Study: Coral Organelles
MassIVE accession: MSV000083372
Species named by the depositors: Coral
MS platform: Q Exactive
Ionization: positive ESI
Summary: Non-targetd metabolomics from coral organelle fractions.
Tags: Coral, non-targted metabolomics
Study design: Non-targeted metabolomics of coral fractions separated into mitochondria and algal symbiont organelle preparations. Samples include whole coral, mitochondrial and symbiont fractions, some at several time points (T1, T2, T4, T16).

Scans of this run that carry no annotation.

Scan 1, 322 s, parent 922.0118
{"Mz": [177.9442, 190.9535, 192.9575, 195.9566, 208.9621, 213.9705, 270.9008, 288.9168, 292.8884, 305.0565, 305.1099, 311.1224, 323.1195, 341.1313, 341.9329, 342.1415, 359.1413, 360.1477, 361.1400, 364.1450, 365.1491, 377.1580, 403.0822, 405.0776, 423.3652, 509.3176, 789.9911, 922.0161],
 "intensity": [106, 724, 112, 171, 152, 239, 149, 130, 83, 86, 113, 343, 437, 1598, 114, 239, 1086, 109, 82, 159, 112, 133, 91, 96, 82, 184, 281, 9999]}

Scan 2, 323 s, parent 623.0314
{"Mz": [125.9911, 269.9354, 287.9439, 289.9410, 290.9250, 291.9368, 329.9566, 331.9522, 333.9469, 349.9620, 351.9583, 352.9407, 353.9541, 373.9634, 393.9682, 395.9641, 413.9749, 415.9714, 455.9854, 457.9820, 475.9929, 477.9889, 478.9865, 540.0062, 541.0107, 558.0159, 559.0194, 623.0323],
 "intensity": [501, 483, 446, 667, 509, 523, 493, 1276, 492, 369, 969, 358, 512, 485, 2399, 448, 1496, 1522, 2161, 719, 2219, 3932, 540, 9999, 1199, 3500, 457, 8974]}

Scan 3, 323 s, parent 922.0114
{"Mz": [136.9197, 190.9525, 208.9623, 213.9699, 270.9241, 288.9202, 288.9414, 293.9190, 305.1115, 311.1343, 323.1198, 341.1332, 342.1447, 343.1400, 359.1422, 364.1410, 377.1490, 421.0928, 439.0966, 465.0509, 491.3001, 509.3254, 565.9900, 611.2432, 622.0508, 677.9652, 789.9995, 922.0145],
 "intensity": [103, 729, 137, 331, 107, 110, 109, 96, 124, 200, 176, 1394, 228, 103, 822, 96, 198, 291, 304, 137, 134, 182, 107, 115, 166, 101, 179, 9999]}

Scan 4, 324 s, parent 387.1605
{"Mz": [119.0819, 136.9219, 138.9238, 154.9333, 156.9275, 172.9417, 190.9533, 192.8835, 192.9458, 208.9664, 210.9683, 213.9670, 215.0722, 220.0521, 246.9057, 261.1703, 279.1840, 290.8616, 305.1006, 323.1132, 341.1306, 342.1258, 359.1359, 377.1429],
 "intensity": [317, 3296, 422, 2091, 539, 2973, 9999, 313, 583, 1531, 291, 335, 291, 317, 439, 339, 470, 326, 726, 778, 2978, 752, 800, 339]}

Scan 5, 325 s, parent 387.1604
{"Mz": [109.1087, 113.9589, 128.0863, 136.8530, 136.9218, 154.9301, 156.9278, 172.9418, 190.9525, 192.9473, 208.9612, 213.9667, 221.1156, 243.1615, 261.1663, 262.1791, 272.8193, 303.2421, 305.1114, 310.0472, 323.0648, 323.1269, 324.1167, 341.0872, 341.1268, 342.1298, 344.8834, 359.1373],
 "intensity": [280, 328, 310, 310, 3117, 3039, 379, 3994, 9999, 742, 2273, 366, 246, 440, 552, 280, 263, 272, 1573, 246, 254, 366, 319, 742, 3032, 673, 539, 651]}

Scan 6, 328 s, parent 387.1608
{"Mz": [123.1189, 136.9217, 137.9225, 147.1066, 154.9318, 172.9397, 174.1223, 190.9522, 191.9517, 192.8775, 205.1590, 208.9640, 210.9646, 213.9696, 233.1526, 243.1581, 261.1705, 262.1803, 305.1103, 323.1195, 331.2070, 341.1244, 342.1271, 343.1243, 359.1458, 361.1574, 377.1511],
 "intensity": [478, 3288, 367, 342, 2553, 2690, 373, 9999, 622, 615, 367, 3562, 597, 553, 522, 491, 503, 404, 1920, 1417, 354, 4357, 957, 584, 1697, 367, 460]}

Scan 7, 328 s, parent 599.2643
{"Mz": [142.9101, 142.9357, 155.0818, 244.9668, 251.1273, 268.7936, 311.0611, 311.1260, 312.1256, 313.1031, 313.1294, 317.0937, 344.8755, 345.1731, 409.0885],
 "intensity": [437, 3293, 370, 417, 524, 430, 544, 9999, 1290, 625, 1189, 417, 390, 363, 390]}

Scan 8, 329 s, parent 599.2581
{"Mz": [111.0846, 142.9369, 160.9521, 267.1196, 269.1104, 291.1316, 292.9171, 311.1263, 312.1302, 313.1292, 317.0922, 329.1431, 352.1565, 366.8561, 377.2505, 381.0825, 402.8133, 466.7241],
 "intensity": [601, 1305, 455, 524, 506, 584, 481, 9999, 1769, 884, 464, 532, 472, 541, 584, 455, 506, 498]}

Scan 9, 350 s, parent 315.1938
{"Mz": [107.0826, 117.0642, 128.0672, 129.0669, 131.0816, 143.0861, 145.0592, 147.0820, 155.0831, 157.0670, 158.0675, 159.0764, 169.1054, 171.0788, 173.0916, 183.1175, 187.1096, 188.1155, 199.1093, 208.1210, 209.1305, 213.1271, 224.1494, 226.1243, 227.1416, 227.1870, 269.1895, 315.1942],
 "intensity": [239, 303, 220, 356, 849, 245, 612, 796, 264, 596, 231, 251, 267, 1992, 267, 362, 9999, 2076, 1904, 253, 969, 1094, 220, 225, 1066, 236, 498, 729]}

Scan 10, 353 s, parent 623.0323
{"Mz": [247.9314, 269.9356, 287.9460, 289.9421, 290.9275, 291.9376, 309.9515, 311.9459, 329.9592, 331.9533, 333.9489, 351.9595, 353.9523, 373.9642, 393.9709, 395.9633, 413.9773, 415.9705, 455.9863, 457.9864, 475.9923, 477.9885, 478.9906, 540.0056, 541.0072, 558.0165, 559.0181, 623.0318],
 "intensity": [363, 574, 430, 788, 612, 437, 445, 344, 504, 1189, 581, 1082, 524, 419, 2022, 523, 1506, 1329, 1913, 735, 2409, 3775, 466, 9999, 1259, 3145, 422, 8693]}

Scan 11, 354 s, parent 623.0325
{"Mz": [204.9750, 269.9383, 274.9324, 287.9432, 289.9429, 290.9286, 291.9391, 311.9476, 331.9539, 333.9473, 351.9590, 353.9553, 373.9657, 391.9758, 393.9690, 395.9672, 413.9751, 415.9724, 455.9876, 457.9835, 475.9932, 477.9899, 478.9909, 540.0046, 541.0089, 558.0157, 559.0156, 623.0314],
 "intensity": [428, 387, 448, 419, 613, 444, 364, 382, 1034, 463, 667, 396, 523, 377, 2204, 361, 1499, 1065, 2108, 615, 2547, 3588, 526, 9999, 1098, 3279, 430, 8734]}

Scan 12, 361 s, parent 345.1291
{"Mz": [149.0238, 150.0288, 205.0875, 245.0719, 303.0832, 304.0809, 345.1268],
 "intensity": [9999, 1024, 341, 502, 8388, 1654, 1647]}

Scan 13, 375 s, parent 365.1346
{"Mz": [105.0324, 106.0383, 137.0322, 154.0929, 162.1036, 163.0748, 164.9880, 175.1409, 179.0079, 221.1523, 223.0242, 224.9789, 226.1189, 243.0482, 243.0987, 244.0967, 306.2234, 361.1995, 365.1335],
 "intensity": [319, 138, 93, 106, 173, 408, 146, 90, 110, 88, 87, 106, 83, 95, 1377, 230, 120, 103, 9999]}

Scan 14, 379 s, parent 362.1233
{"Mz": [105.0352, 106.0385, 163.0729, 164.0776, 231.9802, 243.1004, 247.2362, 302.8889, 311.9380, 323.1758, 344.1676, 359.2387, 360.1307],
 "intensity": [1496, 1428, 9999, 2290, 1293, 5712, 1473, 1269, 1224, 1361, 1406, 1224, 1406]}

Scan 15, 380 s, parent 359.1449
{"Mz": [105.0335, 106.0338, 112.9930, 147.1009, 149.0189, 150.0213, 152.8902, 155.0542, 162.0462, 163.0735, 213.1216, 245.0726, 267.2757, 277.1503, 291.2205, 303.0864, 304.0910, 312.1789, 314.1303, 359.1480],
 "intensity": [184, 106, 114, 110, 1046, 140, 114, 106, 108, 382, 122, 136, 106, 148, 144, 2323, 178, 116, 122, 9999]}

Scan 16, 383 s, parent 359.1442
{"Mz": [107.0136, 121.0288, 129.0352, 132.9835, 149.0234, 150.0255, 177.1284, 207.0318, 207.0605, 239.1332, 240.9975, 245.0782, 247.0126, 248.0171, 254.1945, 272.9747, 275.1563, 276.1637, 301.1384, 302.1986, 303.0386, 303.0840, 304.0881, 305.0970, 331.1898, 333.1430, 334.9775, 359.1445],
 "intensity": [71, 99, 73, 83, 1737, 267, 75, 75, 85, 53, 107, 118, 69, 80, 54, 84, 257, 75, 302, 112, 98, 2273, 290, 53, 59, 59, 61, 9999]}

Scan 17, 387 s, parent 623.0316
{"Mz": [125.9927, 287.9459, 289.9400, 290.9247, 291.9378, 292.9206, 331.9542, 333.9482, 351.9590, 352.9417, 353.9533, 393.9695, 413.9751, 415.9712, 455.9890, 457.9850, 475.9920, 477.9891, 478.9924, 540.0060, 541.0083, 558.0166, 559.0181, 623.0327],
 "intensity": [368, 476, 627, 350, 476, 345, 833, 411, 832, 353, 378, 2128, 1342, 1360, 1887, 512, 2080, 3832, 346, 9755, 1201, 3335, 362, 9999]}

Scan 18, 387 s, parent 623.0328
{"Mz": [248.9812, 269.9406, 287.9483, 289.9467, 290.9276, 291.9383, 309.9555, 331.9569, 351.9609, 353.9594, 354.9435, 373.9691, 391.9779, 393.9723, 395.9691, 413.9814, 414.9598, 415.9745, 455.9886, 457.9893, 475.9991, 477.9947, 478.9904, 540.0114, 541.0110, 558.0206, 559.0269, 623.0397],
 "intensity": [470, 516, 536, 647, 556, 506, 359, 1256, 1057, 635, 357, 530, 420, 2201, 368, 1664, 473, 1209, 2300, 603, 2529, 4081, 547, 9999, 1162, 3515, 426, 9134]}

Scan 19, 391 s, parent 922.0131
{"Mz": [186.0934, 215.1377, 288.0034, 291.2281, 301.1400, 301.2223, 302.1547, 303.1479, 377.0228, 485.8552, 508.8692, 517.5315, 583.9131, 620.8972, 631.0489, 644.0137, 644.9902, 759.4363, 922.0143],
 "intensity": [613, 613, 604, 744, 5063, 473, 779, 525, 464, 586, 517, 604, 630, 464, 473, 1681, 464, 613, 9999]}

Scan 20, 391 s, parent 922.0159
{"Mz": [107.9690, 265.1888, 270.9810, 295.0393, 301.0983, 301.1377, 302.1146, 302.1470, 477.1612, 501.2604, 537.2949, 537.9406, 568.8884, 622.0292, 644.0065, 769.9762, 846.0007, 922.0178],
 "intensity": [451, 349, 349, 400, 368, 4895, 425, 476, 349, 419, 337, 394, 337, 476, 495, 368, 362, 9999]}

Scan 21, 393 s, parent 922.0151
{"Mz": [158.9587, 216.0927, 239.0889, 301.1395, 302.1471, 406.9489, 492.7507, 526.1421, 548.3536, 558.8690, 643.9300, 644.0104, 644.0471, 790.0170, 922.0076],
 "intensity": [349, 365, 322, 1830, 945, 306, 284, 284, 413, 284, 344, 392, 338, 413, 9999]}

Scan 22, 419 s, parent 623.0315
{"Mz": [247.9294, 269.9354, 287.9456, 289.9411, 290.9230, 291.9370, 311.9469, 329.9588, 331.9518, 333.9497, 349.9641, 351.9582, 353.9559, 371.9681, 373.9627, 393.9684, 395.9650, 413.9738, 415.9702, 455.9837, 457.9821, 475.9909, 477.9885, 478.9879, 540.0046, 541.0085, 558.0153, 623.0327],
 "intensity": [361, 381, 635, 631, 527, 421, 432, 585, 1298, 449, 499, 900, 617, 401, 564, 2378, 475, 1808, 1668, 2311, 721, 2649, 4726, 446, 9999, 1373, 3811, 8906]}

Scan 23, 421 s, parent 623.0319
{"Mz": [247.9345, 248.9795, 269.9346, 289.9442, 290.9276, 291.9395, 329.9583, 331.9529, 333.9494, 351.9587, 352.9408, 353.9561, 371.9667, 373.9608, 391.9762, 393.9687, 395.9624, 413.9740, 415.9716, 455.9841, 457.9832, 475.9914, 477.9872, 478.9859, 540.0051, 541.0089, 558.0142, 623.0300],
 "intensity": [421, 364, 711, 988, 708, 426, 427, 1234, 383, 939, 460, 545, 367, 486, 405, 2502, 488, 1817, 1616, 2250, 813, 2973, 3923, 616, 9999, 1242, 3260, 9774]}

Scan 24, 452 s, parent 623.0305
{"Mz": [269.9361, 274.9321, 287.9480, 289.9426, 290.9277, 291.9363, 309.9457, 331.9525, 333.9484, 349.9650, 351.9590, 353.9560, 373.9612, 393.9702, 395.9645, 411.9752, 413.9766, 415.9692, 455.9865, 457.9825, 475.9922, 477.9875, 478.9804, 540.0042, 541.0072, 558.0158, 559.0128, 623.0307],
 "intensity": [571, 376, 535, 841, 426, 556, 460, 1195, 443, 432, 912, 375, 406, 2189, 681, 382, 1519, 1618, 2251, 715, 2346, 3969, 442, 9999, 1079, 3645, 428, 8094]}

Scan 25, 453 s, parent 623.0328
{"Mz": [125.9900, 204.9729, 267.9414, 269.9366, 289.9412, 290.9275, 291.9378, 329.9574, 331.9551, 333.9516, 349.9581, 351.9592, 353.9589, 373.9629, 393.9679, 395.9638, 413.9757, 415.9716, 455.9871, 457.9856, 475.9925, 477.9878, 478.9855, 540.0041, 541.0085, 558.0143, 559.0206, 623.0309],
 "intensity": [428, 472, 411, 452, 684, 571, 538, 450, 1289, 479, 358, 1242, 629, 480, 2314, 513, 1662, 1415, 2304, 794, 2858, 4774, 429, 9999, 1260, 3666, 428, 8684]}

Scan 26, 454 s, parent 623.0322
{"Mz": [125.9924, 204.9713, 269.9361, 287.9475, 289.9451, 290.9293, 291.9398, 329.9579, 331.9532, 333.9483, 351.9587, 353.9518, 373.9601, 393.9702, 413.9764, 415.9714, 416.9585, 455.9861, 457.9808, 475.9919, 476.9951, 477.9869, 478.9828, 540.0051, 541.0079, 558.0148, 559.0164, 623.0320],
 "intensity": [515, 445, 571, 647, 1026, 467, 544, 565, 1886, 478, 924, 440, 555, 2829, 1634, 1639, 417, 2413, 553, 2411, 479, 3779, 544, 9999, 1099, 3703, 575, 8505]}

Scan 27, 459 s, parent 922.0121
{"Mz": [245.0374, 283.0956, 301.1831, 359.2251, 413.9559, 497.1703, 638.4067, 653.1668, 922.0090],
 "intensity": [749, 603, 535, 701, 515, 584, 525, 535, 9999]}

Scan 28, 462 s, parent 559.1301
{"Mz": [165.0881, 184.8863, 223.0623, 224.0637, 225.0441, 226.0456, 227.0374, 228.0233, 251.0803, 283.0444, 285.0078, 285.9888, 287.0010, 299.0602, 300.0659, 300.8008, 301.0678, 301.2165, 302.0314, 302.0474, 303.0797, 346.7984, 356.0602, 357.0614, 358.0685, 359.0718, 512.7490, 559.1293],
 "intensity": [205, 531, 300, 564, 1016, 316, 374, 202, 225, 228, 606, 189, 690, 544, 505, 189, 850, 222, 182, 241, 309, 238, 414, 1765, 309, 446, 195, 9999]}

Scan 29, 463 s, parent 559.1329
{"Mz": [115.0635, 139.0714, 160.9119, 181.0612, 184.8986, 197.1195, 221.1227, 224.0550, 225.0468, 226.0438, 227.0324, 286.0041, 287.0045, 288.0088, 289.0070, 299.0594, 300.0721, 301.0474, 301.0829, 302.0710, 303.0158, 305.0221, 356.0672, 357.0605, 358.0746, 475.3297, 499.4505, 559.1300],
 "intensity": [629, 401, 435, 428, 508, 428, 368, 455, 1150, 435, 468, 428, 1265, 448, 381, 742, 488, 1077, 575, 448, 515, 535, 529, 696, 421, 562, 361, 9999]}

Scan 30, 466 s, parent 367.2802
{"Mz": [107.0898, 143.0880, 155.0811, 164.9278, 165.0718, 183.0416, 183.0788, 184.0805, 191.1460, 200.0690, 237.1110],
 "intensity": [514, 612, 685, 504, 1054, 649, 9999, 3442, 486, 658, 486]}

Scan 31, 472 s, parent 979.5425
{"Mz": [161.1337, 171.1151, 201.1645, 267.2141, 331.2230, 347.0869, 359.2549, 405.1360, 515.2632, 543.2885, 634.4595, 677.3127, 678.3184, 679.3239, 705.3451, 706.3500, 707.3480, 817.4858, 818.4864, 979.5407],
 "intensity": [63, 53, 65, 69, 162, 95, 116, 202, 122, 85, 61, 934, 384, 65, 879, 370, 108, 200, 171, 9999]}

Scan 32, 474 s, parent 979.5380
{"Mz": [105.0721, 134.1078, 215.1783, 257.1902, 268.2108, 285.2267, 309.1826, 331.2243, 332.2310, 347.0966, 359.2564, 360.2719, 361.2697, 405.0998, 405.1429, 515.2629, 516.2631, 543.2755, 544.2910, 677.3202, 678.3207, 679.3320, 705.3465, 706.3597, 707.3511, 817.4926, 818.5051, 979.5472],
 "intensity": [71, 63, 79, 77, 79, 66, 66, 226, 181, 64, 71, 64, 69, 62, 243, 161, 71, 77, 62, 1446, 572, 115, 1133, 485, 230, 229, 143, 9999]}

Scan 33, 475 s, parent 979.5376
{"Mz": [97.0267, 144.0949, 158.9585, 175.1413, 176.1487, 191.1083, 209.0797, 269.1468, 361.2429, 362.8054, 365.1130, 380.8127, 424.7519, 448.9962, 510.9872, 515.2464, 543.2896, 627.1045, 677.2781, 677.3210, 679.3351, 705.2869, 705.3441, 759.0259, 817.4883, 979.5363],
 "intensity": [607, 479, 431, 559, 599, 455, 439, 471, 455, 463, 423, 423, 423, 471, 559, 615, 423, 439, 583, 695, 583, 423, 950, 423, 455, 9999]}

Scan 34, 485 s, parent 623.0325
{"Mz": [125.9917, 269.9362, 274.9301, 287.9481, 289.9435, 290.9280, 291.9381, 311.9439, 331.9530, 333.9488, 351.9592, 353.9541, 354.9407, 373.9590, 393.9711, 411.9797, 413.9763, 415.9720, 455.9868, 457.9833, 475.9928, 476.9929, 477.9887, 478.9980, 540.0063, 541.0083, 558.0178, 623.0330],
 "intensity": [398, 504, 425, 573, 949, 459, 520, 507, 1299, 690, 1043, 694, 411, 441, 2308, 606, 1607, 1500, 2018, 742, 2174, 398, 3378, 454, 9999, 1269, 3453, 9276]}

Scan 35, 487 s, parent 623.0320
{"Mz": [168.0033, 204.9750, 247.9293, 269.9355, 287.9450, 289.9432, 329.9550, 331.9543, 333.9481, 351.9611, 352.9433, 353.9518, 373.9626, 393.9708, 413.9712, 414.9716, 415.9710, 416.9613, 455.9863, 457.9803, 475.9889, 477.9886, 478.9891, 540.0040, 541.0084, 558.0150, 559.0260, 623.0299],
 "intensity": [466, 366, 357, 584, 373, 811, 386, 1167, 598, 889, 426, 584, 493, 2402, 1574, 355, 1372, 438, 2063, 712, 1631, 3760, 471, 9999, 1232, 3149, 376, 7643]}

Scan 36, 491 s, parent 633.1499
{"Mz": [149.0422, 167.0515, 191.1363, 223.0607, 224.0598, 225.0337, 225.0561, 227.0424, 285.0049, 287.0102, 288.0045, 299.0615, 300.0645, 301.0671, 303.0201, 304.0377, 329.2413, 343.0053, 355.0618, 356.0678, 357.0695, 358.0647, 359.0285, 360.0474, 361.0161, 361.0519, 373.0911, 633.1583],
 "intensity": [432, 651, 361, 521, 388, 865, 1244, 441, 1182, 882, 504, 909, 615, 1444, 455, 406, 762, 446, 780, 696, 1573, 450, 499, 464, 767, 450, 486, 9999]}

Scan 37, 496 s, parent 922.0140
{"Mz": [240.2350, 268.8130, 278.1984, 284.8105, 411.0832, 423.2153, 454.9305, 494.6605, 569.2512, 657.9648, 678.9738, 790.0146, 816.4991, 922.0107],
 "intensity": [482, 433, 390, 1064, 461, 383, 468, 518, 433, 503, 631, 425, 496, 9999]}

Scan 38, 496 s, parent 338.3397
{"Mz": [144.1375, 148.0885, 149.0097, 149.0293, 167.0470, 173.0897, 205.0838, 238.2470, 256.2632, 257.2690, 258.2699, 295.1429, 338.3369],
 "intensity": [416, 486, 373, 402, 430, 381, 458, 402, 9999, 2629, 557, 444, 1606]}

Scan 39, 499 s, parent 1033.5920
{"Mz": [191.1578, 206.8757, 230.1433, 231.0758, 315.1071, 359.2683, 360.2242, 360.2580, 365.1340, 385.2654, 415.0654, 421.2247, 539.0577, 604.6303, 670.3547, 731.3787, 732.3624, 1033.6000],
 "intensity": [615, 457, 426, 426, 544, 923, 457, 623, 449, 781, 505, 434, 418, 552, 513, 1948, 583, 9999]}

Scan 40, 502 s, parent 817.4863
{"Mz": [97.0288, 101.0236, 109.1022, 117.0714, 129.0521, 131.0906, 145.0504, 145.0986, 146.0540, 147.1221, 161.1336, 174.1012, 184.0754, 185.0398, 243.0286, 243.0816, 284.8059, 359.2552, 361.2615, 493.2641, 515.2621, 516.2690, 517.2877, 543.2935, 544.2185, 544.2934, 545.3016, 817.4879],
 "intensity": [150, 241, 206, 204, 177, 140, 214, 184, 158, 211, 212, 162, 187, 236, 175, 613, 163, 175, 170, 195, 3579, 763, 155, 3342, 177, 1001, 330, 9999]}

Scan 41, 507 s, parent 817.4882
{"Mz": [107.0549, 107.0811, 117.0503, 133.1042, 161.1150, 184.0730, 185.0444, 192.0816, 196.0673, 201.1648, 202.1710, 243.0775, 285.2235, 312.8810, 333.2405, 334.2515, 359.2306, 443.3166, 513.2676, 515.2644, 516.2599, 517.2341, 517.2798, 518.1197, 518.2834, 543.2910, 544.2845, 817.4904],
 "intensity": [1066, 1323, 855, 1463, 995, 1054, 784, 784, 855, 1183, 925, 1147, 984, 820, 3547, 1311, 808, 890, 867, 1007, 820, 843, 9623, 1183, 4438, 9999, 1077, 5165]}

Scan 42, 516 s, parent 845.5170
{"Mz": [148.0083, 161.1353, 173.1300, 174.9944, 184.0758, 184.8888, 190.9026, 253.1388, 269.2372, 300.1916, 337.2415, 359.2543, 384.3002, 410.0381, 415.1583, 425.3549, 443.3181, 446.7298, 517.2692, 518.2800, 543.2236, 543.3007, 544.3024, 569.3261, 716.5190, 829.6023, 845.5123],
 "intensity": [334, 334, 505, 329, 428, 570, 324, 291, 324, 313, 362, 291, 395, 313, 362, 378, 296, 362, 1503, 296, 302, 2424, 746, 609, 291, 378, 9999]}

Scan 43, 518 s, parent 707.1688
{"Mz": [167.0543, 223.0629, 224.0702, 225.0569, 227.0345, 268.9305, 281.0511, 285.0037, 287.0086, 287.9978, 299.0620, 300.0586, 301.0638, 302.0518, 342.0199, 355.0685, 356.0743, 357.0700, 358.0669, 359.0301, 359.0636, 360.0349, 361.0301, 371.1001, 372.1041, 375.0874, 431.0779, 707.1689],
 "intensity": [229, 640, 144, 339, 144, 141, 156, 263, 246, 156, 789, 213, 335, 170, 170, 614, 335, 584, 270, 278, 158, 272, 330, 256, 146, 134, 139, 9999]}

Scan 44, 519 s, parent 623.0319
{"Mz": [204.9739, 289.9414, 311.9482, 329.9584, 331.9533, 333.9485, 351.9602, 353.9550, 373.9639, 393.9694, 395.9677, 411.9818, 413.9750, 415.9715, 416.9620, 455.9853, 457.9848, 475.9917, 477.9880, 478.9883, 494.0019, 495.9998, 540.0053, 541.0079, 558.0176, 559.0190, 602.0196, 623.0314],
 "intensity": [344, 835, 432, 499, 1247, 385, 965, 489, 490, 2239, 461, 506, 1377, 1539, 374, 2113, 685, 2290, 4516, 536, 434, 371, 9999, 1320, 3239, 408, 428, 8673]}

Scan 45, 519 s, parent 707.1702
{"Mz": [149.0454, 168.0524, 189.1115, 207.0502, 223.0661, 224.0651, 226.0479, 227.0493, 233.2267, 240.1010, 241.0786, 284.8188, 286.0101, 297.0854, 299.0603, 300.0549, 305.0204, 343.0117, 355.0680, 356.0649, 357.0719, 358.0645, 360.0315, 361.0299, 430.0948, 437.8326, 529.5824, 707.1713],
 "intensity": [393, 306, 404, 404, 721, 851, 344, 393, 306, 448, 333, 1190, 890, 322, 1168, 393, 404, 442, 901, 1266, 1387, 295, 912, 627, 388, 338, 360, 9999]}

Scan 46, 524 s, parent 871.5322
{"Mz": [105.0712, 119.0862, 165.0492, 179.0699, 185.9898, 199.1455, 223.8861, 292.1171, 359.2476, 393.2174, 458.6825, 543.2567, 543.2952, 545.4681, 548.3436, 560.4559, 563.1815, 569.3021, 570.3052, 871.5340],
 "intensity": [764, 529, 568, 597, 627, 597, 529, 529, 607, 637, 519, 842, 1429, 578, 529, 568, 519, 2018, 1870, 9999]}

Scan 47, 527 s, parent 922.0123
{"Mz": [103.8961, 151.0753, 190.9016, 205.0698, 206.8795, 265.0690, 275.0567, 284.8134, 285.8207, 298.1375, 309.0000, 372.2167, 390.1458, 781.7371, 789.9882, 902.0382, 922.0070],
 "intensity": [549, 477, 657, 383, 470, 607, 462, 1048, 390, 434, 390, 390, 405, 419, 426, 412, 9999]}

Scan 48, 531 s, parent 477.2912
{"Mz": [105.0637, 147.1187, 177.0042, 195.0290, 253.0436, 254.0468, 271.0527, 309.1053, 310.1115, 327.1188, 365.1621, 366.1712],
 "intensity": [259, 897, 421, 384, 9999, 1207, 897, 4231, 667, 298, 1621, 340]}

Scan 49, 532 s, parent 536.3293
{"Mz": [147.1165, 148.1122, 253.0398, 254.0437, 271.0596, 281.2947, 282.2764, 294.0883, 299.3012, 309.1040, 310.1017, 310.1372, 327.1125, 365.1629, 366.1689, 367.1685, 383.1736, 421.2210, 453.7854, 499.2637, 499.2930],
 "intensity": [337, 303, 8900, 1003, 305, 419, 1047, 252, 267, 9999, 1411, 312, 671, 6357, 1643, 220, 458, 688, 225, 296, 347]}

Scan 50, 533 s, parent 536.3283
{"Mz": [119.0788, 161.1335, 188.0276, 225.0432, 253.0420, 254.0501, 254.2645, 281.2891, 282.2784, 283.2847, 286.8153, 309.1055, 310.0660, 310.1085, 318.7993, 327.1172, 328.1216, 336.7940, 365.1634, 366.1700, 383.1752, 421.2297, 421.2582, 426.7943, 436.3643, 497.2784, 499.2778, 533.4360],
 "intensity": [565, 665, 515, 565, 9052, 1671, 515, 1280, 5327, 765, 540, 9999, 540, 997, 565, 1139, 623, 831, 7314, 2136, 598, 657, 673, 889, 565, 607, 790, 532]}

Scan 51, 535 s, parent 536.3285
{"Mz": [123.1217, 190.9043, 211.0905, 253.0405, 254.0355, 272.0631, 282.2784, 282.3199, 283.2798, 285.8044, 299.3124, 303.8279, 307.1083, 309.1123, 310.1006, 311.1015, 325.1548, 336.7855, 343.1374, 354.8085, 363.7890, 365.1142, 365.1627, 366.1703, 368.8358, 408.7878, 421.2220, 442.8051],
 "intensity": [678, 890, 658, 9999, 1103, 648, 2986, 698, 1255, 709, 1710, 678, 840, 2712, 1993, 789, 698, 972, 779, 729, 698, 1012, 3774, 1559, 749, 648, 1781, 688]}
